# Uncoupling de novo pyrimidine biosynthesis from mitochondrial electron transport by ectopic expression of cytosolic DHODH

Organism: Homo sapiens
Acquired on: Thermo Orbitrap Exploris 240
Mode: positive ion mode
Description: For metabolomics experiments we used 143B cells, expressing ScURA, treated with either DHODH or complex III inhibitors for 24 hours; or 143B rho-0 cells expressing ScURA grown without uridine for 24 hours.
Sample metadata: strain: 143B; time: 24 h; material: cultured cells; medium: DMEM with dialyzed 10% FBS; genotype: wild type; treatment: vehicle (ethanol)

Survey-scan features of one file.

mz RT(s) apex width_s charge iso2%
759.168 449 2.9e5 8 - -
151.048 449 2.9e5 20 - -
101.079 449 2.2e5 42 - -
587.176 449 2.1e5 8 - -
520.182 449 1.4e5 7 - -
498.124 449 1.3e5 10 - -
255.195 449 1.1e5 6 - -
193.143 449 8.6e4 7 - -
541.161 450 2.5e5 9 - -
331.093 450 1.2e5 9 - -
239.201 450 1.2e5 9 - -
264.253 450 1.1e5 6 - -
123.055 450 7.2e5 9 - -
637.157 450 5.2e5 7 1 -
315.128 450 2.4e5 14 - -
659.139 450 1.4e5 6 - -
346.047 451 4.3e5 15 - -
102.074 451 1.8e5 6 - -
241.180 451 9.7e4 10 - -
289.237 451 9.3e4 18 - -
519.179 452 6.9e5 12 - -
146.165 452 6.3e5 11 - -
152.032 452 2.9e5 15 - -
308.079 452 2.6e5 7 - -
345.084 452 7.1e4 6 - -
147.064 453 3.8e5 8 - -
359.168 453 2.1e5 28 - -
360.160 453 1.7e5 12 - -
352.055 453 1.3e5 8 - -
267.144 453 1.2e5 11 - -
272.230 453 1.1e5 9 - -
147.060 454 2.7e5 13 - -
585.284 454 2.2e5 7 - -
251.185 454 1.3e5 6 - -
188.092 454 7.3e4 6 - -
244.023 455 3.5e5 11 - -
454.160 455 3.1e5 15 - -
340.154 455 3.1e5 24 - -
226.924 455 2.6e5 11 - -
308.080 455 2.4e5 14 - -
283.175 455 1.2e5 8 - -
146.081 455 1.2e5 19 - -
171.076 456 9.0e5 13 - -
240.144 456 2.9e5 8 - -
349.065 457 8.0e5 8 - -
495.134 457 6.1e5 8 - -
387.153 457 2.2e5 16 - -
80.050 457 2.2e5 14 - -
196.126 457 2.0e5 12 - -
428.037 457 1.7e5 13 - -
656.149 457 1.6e5 8 - -
230.114 458 2.6e5 7 - -
510.080 458 2.6e5 11 - -
351.061 458 2.5e5 12 - -
294.149 458 2.0e5 13 - -
497.130 458 1.9e5 9 - -
283.191 458 1.6e5 7 - -
85.052 458 1.4e5 11 - -
225.054 459 6.0e5 9 - -
73.791 459 5.0e5 21 - -
251.069 459 1.7e5 18 - -
246.018 459 1.6e5 10 - -
73.902 459 1.3e5 6 - -
380.301 459 1.2e5 21 - -
114.091 459 1.0e5 7 - -
77.023 460 1.3e5 20 - -
150.084 461 3.5e5 15 - -
542.069 461 2.3e5 21 - -
172.116 461 2.1e5 16 - -
210.134 461 1.3e5 32 - -
147.084 462 9.3e5 7 - -
286.151 462 2.3e5 4 - -
336.275 462 1.9e5 22 - -
386.068 463 1.6e5 20 - -
196.118 463 1.6e5 8 - -
847.183 463 4.5e5 7 - -
551.124 463 3.4e5 13 - -
244.166 463 1.3e5 6 - -
267.144 463 9.5e4 8 - -
263.050 464 6.9e5 12 - -
352.124 464 3.2e5 9 - -
827.997 464 3.0e5 6 - -
638.160 464 1.0e5 12 - -
340.028 465 2.6e5 16 - -
330.142 465 2.5e5 6 - -
184.057 466 4.6e5 5 - -
308.103 466 3.8e5 14 - -
144.982 466 3.6e5 12 - -
441.176 466 2.2e5 8 - -
298.957 466 1.8e5 10 - -
130.159 466 1.6e5 13 - -
306.264 466 9.9e4 7 - -
308.079 467 3.5e5 15 - -
306.076 467 2.6e5 14 - -
130.086 467 1.1e5 18 - -
308.101 468 4.4e5 23 - -
179.049 468 4.1e5 17 - -
148.055 468 3.1e5 14 - -
98.984 468 3.1e5 7 - -
256.176 468 2.8e5 32 - -
233.059 468 2.3e5 26 - -
284.033 468 1.3e5 10 - -
272.258 468 1.2e5 16 - -
91.058 468 1.1e5 7 - -
309.089 469 7.0e5 13 - -
798.241 469 5.1e5 9 1 -
268.139 469 2.2e5 26 - -
77.023 469 2.1e5 11 - -
131.070 469 2.1e5 14 - -
88.076 469 1.8e5 35 - -
820.223 469 1.6e5 10 - -
364.011 469 1.5e5 8 - -
747.223 469 1.3e5 7 - -
87.044 470 5.7e5 11 - -
514.143 470 3.8e5 13 - -
233.077 470 2.0e5 5 - -
332.069 470 1.5e5 13 - -
116.034 470 1.3e5 6 - -
86.060 471 6.8e5 10 - -
637.157 471 4.8e5 13 - -
87.055 471 4.3e5 7 - -
696.205 471 2.8e5 22 - -
674.223 471 2.3e5 13 - -
380.301 471 2.0e5 7 - -
396.332 471 1.8e5 33 - -
520.182 471 1.2e5 7 - -
118.086 472 8.4e5 12 - -
361.183 472 7.6e5 9 - -
893.753 472 5.1e5 7 - -
77.023 472 1.7e5 5 - -
213.095 472 1.7e5 14 - -
177.033 472 1.5e5 10 - -
114.091 472 1.3e5 7 - -
336.274 472 1.3e5 7 - -
282.155 472 1.2e5 7 - -
144.065 472 1.2e5 5 - -
893.599 473 4.9e5 7 - -
98.984 473 3.6e5 4 - -
76.021 473 2.7e5 15 - -
234.077 473 1.9e5 13 - -
298.186 473 1.7e5 32 - -
183.161 473 1.7e5 11 - -
277.199 473 1.7e5 14 - -
101.060 473 1.6e5 14 - -
100.039 473 1.6e5 16 - -
186.074 473 1.5e5 8 - -
360.150 473 1.3e5 9 - -
768.122 473 1.1e5 6 - -
523.147 474 4.4e5 7 - -
829.914 474 4.0e5 7 - -
706.213 474 2.9e5 5 - -
134.064 474 2.1e5 10 - -
470.144 474 1.7e5 10 - -
545.129 474 1.6e5 6 - -
264.055 474 1.6e5 17 - -
149.083 474 1.3e5 7 - -
148.057 475 8.2e5 9 - -
238.045 475 2.9e5 6 - -
149.066 475 2.2e5 9 - -
91.785 475 1.9e5 8 - -
184.018 475 1.4e5 10 - -
184.120 475 1.3e5 9 - -
171.149 475 7.9e5 442 - -
149.057 475 5.3e5 11 - -
184.105 475 4.9e5 24 - -
146.081 475 1.8e5 16 - -
198.052 476 4.7e5 11 - -
547.077 476 1.9e5 9 - -
350.290 476 1.9e5 120 - -
267.195 476 1.9e5 7 - -
194.118 477 3.5e5 245 - -
351.033 477 2.7e5 8 - -
304.187 477 2.4e5 6 - -
71.073 477 2.0e5 13 - -
131.034 477 2.0e5 8 - -
421.111 478 5.8e5 6 - -
91.785 478 5.0e5 6 - -
247.227 478 2.8e5 19 - -
80.974 478 1.7e5 8 - -
226.926 479 6.1e5 14 - -
395.099 479 4.7e5 8 2 -
159.076 479 4.5e5 5 - -
245.007 479 3.3e5 11 - -
367.112 479 3.0e5 11 - -
196.118 479 2.5e5 17 - -
168.123 479 2.1e5 36 - -
339.108 480 4.3e5 11 - -
390.103 480 2.8e5 8 - -
187.126 480 2.5e5 399 - -
60.081 480 2.1e5 8 - -
83.060 480 1.9e5 17 - -
572.187 481 8.1e5 9 - -
98.984 481 7.4e5 9 - -
561.196 481 5.9e5 6 - -
861.209 481 5.3e5 13 - -
570.112 481 2.4e5 7 - -
268.139 481 2.2e5 17 - -
283.175 481 2.1e5 10 - -
893.368 482 1.0e6 7 - -
60.044 482 6.9e5 9 - -
